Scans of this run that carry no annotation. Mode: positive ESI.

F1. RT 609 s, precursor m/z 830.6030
mass,Relative
95.0874,2
111.0496,4
125.0886,3
183.1709,2
184.0728,8
191.1783,5
195.0390,2
241.2156,84
401.3480,16
427.3066,63
462.3205,3
555.3646,8
613.3781,25
613.4186,9
619.6060,4
627.5242,9
701.6421,11
745.5225,10
795.6058,3
812.5735,5
812.6359,3
813.5983,8
813.6529,5
830.5990,100

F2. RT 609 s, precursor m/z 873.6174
mass,Relative
84.0881,4
195.0346,43
427.3252,24
592.4482,38
676.5847,76
788.4905,33
820.6662,100
873.6282,11

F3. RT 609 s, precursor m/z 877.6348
mass,Relative
116.9697,6
195.0352,99
195.0577,3
384.3269,2
395.2038,12
577.5250,2
604.5663,8
647.6283,9
665.5829,21
665.6099,17
679.6191,8
680.5713,6
682.6271,8
683.5986,23
683.6358,10
683.6599,8
697.6011,9
724.5934,6
788.6529,7
792.5551,9
841.5916,9
842.6227,25
842.6859,5
877.6322,100

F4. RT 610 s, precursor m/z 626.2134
mass,Relative
67.0589,5
81.0726,8
95.0888,17
105.0700,4
107.0504,7
109.0980,11
163.0857,11
223.0620,11
243.2139,12
261.2254,27
266.9959,7
281.0450,9
309.2336,11
311.2487,4
313.2733,35
320.3358,8
335.2573,100
339.2894,25
341.0163,39
348.2644,16
355.0680,79
371.0936,24
423.3694,13
429.0891,17
563.4768,8
573.4685,15
573.4902,70
573.5198,15
585.4181,26
590.5040,21
590.5383,5
590.5916,5
591.4620,13
591.4926,95
608.5293,10
608.5511,16

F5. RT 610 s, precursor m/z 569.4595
mass,Relative
95.0847,4
111.0839,4
137.1335,4
183.1261,8
397.3430,15
398.3459,15
411.3643,100
551.4839,33

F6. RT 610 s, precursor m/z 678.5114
mass,Relative
80.0498,8
83.0886,3
95.0886,4
97.1027,1
105.0689,3
109.1017,3
121.0647,28
123.1163,2
129.0611,4
133.0835,8
135.1165,5
137.1335,4
155.0849,1
163.1553,4
177.1689,6
185.1299,6
201.1604,6
231.1743,3
247.2047,2
317.2328,2
327.2809,2
359.2617,9
397.3456,100
411.3607,21
411.3861,6
422.2427,7
643.5690,5
660.5862,15
660.6125,8

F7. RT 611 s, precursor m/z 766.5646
mass,Relative
86.0984,6
95.0875,3
102.1294,4
119.0851,4
151.1134,4
171.1213,4
231.1614,6
245.1791,4
253.2460,4
309.2126,5
325.2017,4
339.2948,5
384.3195,9
389.4096,9
410.3597,3
422.3501,5
423.3681,6
424.3670,5
425.4316,5
451.3388,5
479.3548,13
551.4702,28
569.4418,8
569.4796,100
586.5073,5
587.4912,9
594.4614,4
637.6275,8
665.5845,15
721.5745,6
731.4995,12
748.5281,6
748.5803,8
749.5545,4
749.5831,6
749.6028,6

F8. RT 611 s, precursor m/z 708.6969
mass,Relative
100.1120,10
121.1009,2
149.1319,1
265.2404,1
364.3343,1
364.3550,13
381.3873,58
424.3685,5
645.6243,100
663.4436,3
663.6328,52

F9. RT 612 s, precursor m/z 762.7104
mass,Relative
85.1039,1
121.0644,20
147.0832,2
149.0969,2
161.0977,2
165.1638,3
175.1132,3
179.1782,4
207.2093,2
257.1833,4
275.2637,5
327.2683,1
366.3726,2
381.3839,3
384.3295,2
385.3293,2
386.3394,4
397.3467,100
397.3963,2
398.3568,3
402.3463,2
402.3607,4
403.3508,3
645.6098,3
663.5816,2
663.6107,2
663.6402,2
666.6050,2
666.6177,3
667.5948,11
667.6235,5
685.6270,3
702.6296,3
703.6172,8
745.3675,4
745.5012,2

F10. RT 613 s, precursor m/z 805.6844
mass,Relative
57.0720,1
71.0869,1
81.0713,2
83.0866,11
97.1010,2
109.1028,2
121.0651,17
123.1177,2
135.0803,3
135.1170,2
139.1470,3
147.0821,3
151.1483,1
161.0950,1
163.1471,1
165.1615,3
175.1096,2
179.1822,3
191.1815,3
193.1970,2
217.1621,2
231.1745,1
257.1909,3
263.2740,2
269.1924,2
271.2040,2
275.2713,3
311.2327,1
313.2544,2
325.2531,3
397.3465,100
409.1974,4
409.3469,74
770.5513,2
787.5717,1
805.6880,11

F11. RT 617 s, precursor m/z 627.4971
mass,Relative
81.0735,3
93.0818,17
111.0444,3
111.1174,8
134.0669,3
135.1132,6
145.1043,6
165.0905,31
195.0390,24
201.1588,3
239.2058,15
279.2264,16
411.2054,15
537.5117,65
551.6361,23
555.5055,46
555.5222,43
564.4769,18
573.5197,100
574.4852,97
591.5272,42
592.4955,57
609.4572,6
609.5529,55
609.5770,67
627.4885,62

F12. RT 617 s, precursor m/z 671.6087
mass,Relative
105.0707,4
122.0966,2
282.2770,1
283.2875,1
326.3187,2
355.2991,3
370.3196,3
372.3264,33
384.3295,17
386.3461,7
388.3551,3
389.3577,12
401.3183,1
401.3550,16
403.3737,2
581.5208,7
599.5369,4
635.5576,1
635.5821,5
653.5321,2
653.5954,100
654.5959,2
671.6070,17

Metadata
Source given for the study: unidentified soil organisms
Acquired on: TripleTOF 5600
Study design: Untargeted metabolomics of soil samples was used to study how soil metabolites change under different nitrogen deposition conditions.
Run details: material: soil; method: positive mode, TripleTOF 5600
Data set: Nitrogen deposition soil samples
